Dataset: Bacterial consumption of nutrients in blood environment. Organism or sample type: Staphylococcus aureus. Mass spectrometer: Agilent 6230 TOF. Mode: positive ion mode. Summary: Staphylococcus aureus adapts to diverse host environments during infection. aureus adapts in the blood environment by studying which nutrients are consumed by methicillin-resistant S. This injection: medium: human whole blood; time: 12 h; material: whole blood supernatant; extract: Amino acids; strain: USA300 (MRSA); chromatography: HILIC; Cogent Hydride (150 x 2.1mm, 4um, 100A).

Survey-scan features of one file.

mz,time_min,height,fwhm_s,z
482.323,2.99,1.2e5,8,1
502.296,2.99,8.0e4,12,1
525.272,2.99,5.3e4,14,-
314.289,2.99,5.1e4,8,1
258.221,3.01,1.2e5,10,-
185.131,3.01,1.0e5,10,1
480.312,3.04,9.9e4,10,1
478.296,3.12,1.0e5,11,1
454.297,3.16,8.2e4,10,1
380.260,3.31,5.4e4,12,-
258.221,3.32,1.2e5,10,1
185.131,3.34,9.0e4,10,1
314.289,3.34,4.3e4,8,1
207.114,3.36,5.2e4,10,-
525.271,3.37,4.4e4,16,-
482.277,3.47,4.2e4,77,-
484.260,3.54,5.4e4,239,-
399.310,3.64,5.1e4,173,-
383.151,3.67,2.7e5,185,1
443.339,3.67,4.8e4,195,-
124.086,3.74,7.2e4,116,-
278.215,3.79,4.6e4,164,-
179.095,3.81,6.0e4,171,-
194.120,3.81,5.2e4,177,-
245.100,3.84,4.2e4,12,-
527.162,3.86,7.1e4,14,1
267.082,3.86,6.1e4,15,1
378.197,3.87,5.5e4,109,-
131.163,3.94,2.9e5,159,-
847.551,3.94,6.0e4,12,1
171.187,3.99,1.6e5,157,-
188.203,4.06,5.8e4,159,-
368.245,4.06,5.7e4,180,-
353.226,4.07,9.0e4,199,-
130.160,4.09,3.0e6,159,-
532.400,4.09,4.6e4,139,-
367.242,4.12,2.2e5,180,-
806.569,4.24,2.4e5,38,1
475.329,4.24,1.3e5,11,1
453.348,4.24,5.1e4,11,1
189.071,4.27,7.2e4,26,-
148.044,4.29,2.8e5,25,-
808.584,4.31,1.7e5,34,1
527.163,4.31,4.4e4,14,1
635.343,4.34,4.7e4,28,1
782.571,4.37,8.3e5,30,1
804.552,4.39,1.9e5,30,-
820.530,4.39,5.1e4,32,1
657.324,4.44,3.6e5,30,1
784.584,4.44,3.4e5,32,1
805.556,4.44,9.7e4,31,-
756.554,4.44,5.8e4,28,1
794.600,4.44,5.2e4,34,1
475.329,4.54,1.4e5,10,-
453.347,4.54,5.4e4,11,1
758.572,4.55,9.2e5,33,1
796.532,4.60,8.4e4,34,1
780.553,4.65,3.6e5,40,1
144.983,4.65,4.3e4,162,-
516.248,4.72,5.9e4,42,1
77.078,4.84,6.4e4,152,-
152.063,4.84,5.8e4,10,-
174.041,4.87,6.2e4,12,1
64.016,4.89,1.4e6,105,-
81.031,4.89,8.2e5,103,-
173.080,4.89,8.4e4,103,-
471.109,4.89,4.5e4,198,-
180.101,4.90,2.0e5,109,1
106.045,4.90,1.4e5,102,-
163.086,4.92,4.2e5,107,1
123.062,4.92,1.4e5,103,-
415.046,4.92,4.6e4,198,-
76.076,4.94,1.6e6,143,-
426.361,4.94,1.1e5,13,1
134.118,4.95,1.1e5,193,-
57.020,4.95,4.7e4,196,-
105.043,4.97,2.5e6,103,-
122.058,4.97,2.3e6,104,-
139.074,4.97,5.3e5,102,1
132.135,4.97,3.0e5,35,-
146.070,4.97,2.9e5,104,1
400.345,4.97,9.6e4,11,1
424.349,4.97,7.8e4,14,1
121.016,4.99,4.8e4,129,-
79.990,5.02,1.9e5,124,1
97.005,5.02,1.2e5,119,-
537.397,5.02,9.1e4,43,1
138.037,5.04,6.1e4,124,-
265.089,5.12,1.7e5,12,1
832.583,5.12,4.7e4,70,1
205.100,5.14,7.9e5,13,1
246.127,5.14,1.3e5,13,-
243.057,5.14,4.6e4,11,-
760.585,5.15,2.5e5,18,1
188.073,5.15,7.1e4,13,-
263.143,5.15,6.7e4,13,-
166.088,5.17,3.6e6,13,1
207.116,5.17,9.4e5,13,1
224.131,5.17,4.3e5,13,1
786.601,5.17,2.0e5,16,1
120.082,5.17,1.9e5,13,-
134.045,5.17,1.6e5,12,1
409.188,5.17,1.0e5,16,-
810.600,5.17,9.3e4,19,1
175.074,5.17,4.4e4,12,-
274.277,5.19,4.9e4,46,1
294.162,5.20,1.5e5,8,1
729.591,5.20,5.9e4,12,1
182.083,5.22,6.2e5,11,1
701.561,5.22,3.9e5,10,1
294.160,5.22,1.6e5,15,-
223.111,5.22,1.6e5,11,-
689.213,5.22,1.1e5,11,1
353.125,5.22,8.7e4,16,1
240.126,5.22,7.2e4,10,-
723.542,5.24,1.7e5,11,1
247.148,5.25,2.2e6,10,1
269.129,5.25,1.3e5,7,1
285.104,5.25,5.4e4,7,-
132.103,5.27,4.1e6,8,1
173.130,5.27,1.3e6,7,1
150.060,5.27,1.2e6,8,1
190.146,5.27,6.2e5,8,-
86.096,5.27,3.6e5,8,-
703.576,5.27,3.3e5,9,1
191.087,5.27,1.6e5,8,-
675.545,5.27,9.7e4,7,1
191.145,5.27,7.6e4,9,-
118.086,5.29,3.0e6,7,-
159.114,5.29,9.0e5,7,-
148.062,5.29,1.8e5,7,-
524.375,5.29,1.1e5,7,1
306.196,5.29,1.0e5,8,1
230.117,5.29,1.0e5,7,-
186.223,5.29,5.3e4,15,-
104.070,5.30,5.7e5,7,-
176.130,5.30,4.0e5,7,-
72.081,5.30,3.8e5,7,1
145.098,5.30,1.8e5,7,-
171.187,5.30,1.2e5,8,1
162.111,5.30,1.1e5,6,-
58.065,5.30,8.6e4,7,-
158.095,5.30,5.4e4,6,-
138.091,5.30,5.1e4,10,-
130.160,5.32,2.4e6,8,1
114.066,5.32,9.4e5,8,1
227.128,5.32,5.9e5,7,1
60.056,5.32,3.5e5,5,-
725.557,5.32,1.6e5,11,1
245.139,5.32,1.3e5,6,-
172.112,5.32,8.8e4,5,-
90.055,5.32,8.1e4,7,-
155.094,5.32,6.2e4,6,-
697.526,5.32,6.0e4,9,1
188.202,5.32,4.4e4,6,-
152.023,5.34,1.9e5,6,-
546.357,5.34,9.9e4,8,1
136.049,5.35,1.2e6,6,1
249.111,5.35,1.1e6,4,1
177.077,5.35,5.4e5,6,1
362.170,5.35,8.9e4,4,-
154.060,5.35,8.6e4,6,-
289.051,5.35,6.8e4,6,-
265.085,5.35,5.5e4,4,-
267.123,5.35,4.4e4,5,-
130.098,5.37,2.5e5,7,-
243.159,5.37,2.4e5,5,1
317.098,5.37,1.1e5,4,-
165.140,5.37,9.3e4,5,-
199.126,5.37,5.7e4,5,-
214.135,5.37,4.3e4,5,-
187.158,5.39,1.2e6,5,1
151.126,5.39,9.1e4,6,-
74.097,5.40,1.0e7,9,1
115.123,5.40,6.0e5,9,1
132.138,5.40,2.6e5,5,-
150.129,5.40,2.2e5,6,-
218.081,5.40,4.9e4,6,-
102.128,5.45,2.2e5,29,1
122.092,5.47,8.2e5,6,1
173.075,5.49,4.7e4,8,1
634.878,5.54,5.1e4,92,1
566.892,5.55,5.7e4,94,-
146.071,5.57,2.0e5,220,-
498.905,5.57,6.8e4,99,-
838.838,5.60,4.6e4,90,-
362.930,5.62,9.9e4,103,1
770.852,5.62,4.5e4,90,-
702.865,5.64,5.2e4,95,1
199.993,5.65,7.2e4,138,-
546.356,5.67,2.4e5,13,1
614.343,5.67,6.8e4,14,1
566.325,5.67,4.9e4,13,1
430.918,5.69,7.9e4,102,-
544.340,5.74,1.4e5,15,1
294.943,5.74,1.0e5,106,-
542.325,5.85,1.8e5,14,1
610.312,5.85,4.9e4,14,1
226.954,5.89,2.1e5,108,1
518.326,5.92,7.7e5,15,1
